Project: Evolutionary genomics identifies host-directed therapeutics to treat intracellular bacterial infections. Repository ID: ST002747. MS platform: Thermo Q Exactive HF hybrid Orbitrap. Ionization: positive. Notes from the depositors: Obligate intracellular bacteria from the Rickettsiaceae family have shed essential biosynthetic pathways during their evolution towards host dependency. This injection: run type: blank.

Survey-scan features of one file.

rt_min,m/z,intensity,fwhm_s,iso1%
8.76,102.128,6.9e5,11,-
8.76,151.045,5.2e5,3,-
8.76,301.151,4.8e5,4,-
8.76,148.060,4.1e5,2,-
8.76,151.048,2.0e5,4,-
8.76,526.116,1.9e5,5,-
8.76,357.071,1.8e5,5,-
8.76,418.055,1.6e5,6,-
8.76,138.091,1.6e5,120,-
8.76,149.067,1.5e5,4,-
8.76,155.051,1.4e5,3,-
8.76,172.055,1.1e5,4,-
8.76,169.061,1.0e5,6,-
8.76,522.122,9.8e4,2,-
8.76,489.170,9.6e4,4,-
8.76,130.050,8.4e4,5,-
8.76,134.066,7.9e4,3,-
8.77,234.097,2.9e5,41,-
8.77,654.206,1.5e5,4,41
8.77,120.056,1.4e5,64,-
8.77,150.559,9.4e4,5,-
8.77,396.073,9.2e4,3,-
8.77,151.602,9.1e4,5,-
8.77,174.128,8.7e4,9,-
8.77,146.081,8.4e4,7,-
8.77,346.241,6.9e4,2,-
8.78,151.114,3.6e5,3,-
8.78,377.052,1.9e5,7,-
8.78,197.168,1.2e5,10,-
8.78,232.114,8.1e4,3,-
8.78,214.035,1.4e5,5,-
8.78,379.053,1.1e5,8,-
8.78,210.170,9.3e4,6,-
8.78,233.122,6.9e4,10,-
8.78,354.074,6.3e4,3,-
8.79,104.071,3.2e5,49,-
8.80,354.063,1.2e5,6,-
8.80,346.119,1.1e5,6,-
8.80,252.144,8.3e4,5,-
8.80,196.046,8.2e4,4,-
8.80,213.211,7.0e4,4,-
8.80,90.091,6.3e4,4,-
8.81,116.071,6.4e5,85,-
8.81,166.120,4.6e5,3,-
8.81,205.129,4.1e5,3,-
8.81,367.097,3.1e5,8,-
8.81,313.989,1.2e5,8,-
8.81,389.079,9.7e4,5,-
8.81,440.037,9.0e4,7,-
8.81,210.149,8.3e4,51,-
8.81,204.123,8.3e4,6,-
8.81,237.196,6.7e4,34,-
8.81,132.065,6.3e4,8,-
8.81,182.141,2.1e5,3,-
8.81,214.032,1.9e5,21,-
8.81,113.071,1.6e5,5,-
8.81,214.059,1.4e5,5,-
8.81,112.051,1.4e5,17,-
8.81,249.996,7.5e4,8,-
8.82,196.155,1.2e5,5,-
8.83,197.167,1.0e5,2,-
8.83,220.067,9.6e4,4,-
8.83,293.020,8.7e4,6,-
8.83,246.025,8.6e4,6,-
8.84,196.072,1.1e5,9,-
8.84,272.986,7.2e4,10,-
8.84,240.975,7.2e4,8,-
8.84,206.067,6.4e4,40,-
8.85,196.161,2.2e5,5,-
8.86,214.109,1.4e5,14,-
8.86,136.022,1.1e5,17,-
8.86,88.076,8.6e5,17,-
8.86,365.105,1.2e5,4,-
8.86,335.971,1.2e5,7,-
8.86,217.025,1.2e5,10,-
8.86,250.178,8.4e4,28,-
8.87,197.168,1.1e5,13,-
8.87,335.125,7.5e4,29,-
8.88,214.067,8.2e4,5,-
8.88,420.332,7.0e4,40,-
8.89,214.149,1.2e5,8,-
8.90,277.910,1.2e5,21,-
8.92,132.102,8.8e5,34,-
8.95,102.128,6.1e5,13,-
8.95,236.073,1.1e5,36,-
8.95,214.067,9.1e4,11,-
8.96,120.102,2.8e5,3,-
8.96,239.149,8.8e4,23,-
8.96,88.069,8.4e4,2,-
8.96,186.956,7.6e4,5,-
8.96,158.963,6.4e4,9,-
8.96,192.976,6.4e4,16,-
8.97,61.040,1.2e6,7,-
8.97,114.091,6.8e5,5,-
8.97,196.154,9.0e4,5,-
8.98,144.982,6.8e5,5,-
8.98,196.180,2.6e5,48,-
8.98,80.049,1.6e5,33,-
8.98,190.979,1.0e5,9,-
8.99,90.055,5.5e5,7,-
